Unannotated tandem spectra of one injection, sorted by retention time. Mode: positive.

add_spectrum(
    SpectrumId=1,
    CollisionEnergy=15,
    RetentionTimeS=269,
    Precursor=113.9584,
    peakList=[(73.611, 100)]
)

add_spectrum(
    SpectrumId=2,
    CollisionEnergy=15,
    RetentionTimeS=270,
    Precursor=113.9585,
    peakList=[(107.012, 49), (100.087, 51), (97.409, 59), (61.536, 43), (55.267, 46), (52.379, 100), (51.965, 51)]
)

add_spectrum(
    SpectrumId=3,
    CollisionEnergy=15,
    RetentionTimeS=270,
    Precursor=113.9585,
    peakList=[(82.493, 100)]
)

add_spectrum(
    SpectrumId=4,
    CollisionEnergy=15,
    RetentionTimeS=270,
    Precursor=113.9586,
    peakList=[(98.132, 48), (73.874, 100), (68.771, 59), (58.166, 100), (56.547, 45)]
)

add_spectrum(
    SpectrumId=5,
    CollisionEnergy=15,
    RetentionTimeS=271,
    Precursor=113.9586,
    peakList=[(86.429, 30), (80.940, 100), (78.106, 48), (66.506, 50), (57.386, 39)]
)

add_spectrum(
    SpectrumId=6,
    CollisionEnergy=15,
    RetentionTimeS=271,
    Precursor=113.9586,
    peakList=[(57.515, 100)]
)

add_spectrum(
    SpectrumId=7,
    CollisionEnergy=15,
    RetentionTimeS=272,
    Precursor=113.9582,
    peakList=[(86.794, 36), (84.280, 64), (84.167, 41), (71.405, 54), (55.935, 66), (53.534, 100), (51.987, 72)]
)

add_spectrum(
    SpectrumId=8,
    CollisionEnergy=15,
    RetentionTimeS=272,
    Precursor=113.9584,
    peakList=[(94.541, 100), (86.088, 76), (73.321, 78), (63.633, 95), (58.261, 75)]
)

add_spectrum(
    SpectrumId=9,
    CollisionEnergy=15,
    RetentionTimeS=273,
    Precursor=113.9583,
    peakList=[(75.303, 39), (73.877, 57), (68.802, 52), (60.588, 100)]
)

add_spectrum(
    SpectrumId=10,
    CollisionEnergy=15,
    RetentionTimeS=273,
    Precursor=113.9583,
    peakList=[(76.227, 100)]
)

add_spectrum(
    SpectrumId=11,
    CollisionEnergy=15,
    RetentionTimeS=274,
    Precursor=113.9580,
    peakList=[(97.962, 100), (72.340, 58), (71.881, 68)]
)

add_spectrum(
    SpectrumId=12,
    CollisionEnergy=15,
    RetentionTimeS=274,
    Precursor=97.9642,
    peakList=[(86.871, 100), (86.061, 67), (66.878, 45), (61.202, 97)]
)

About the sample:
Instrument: Waters SYNAPT G2-S
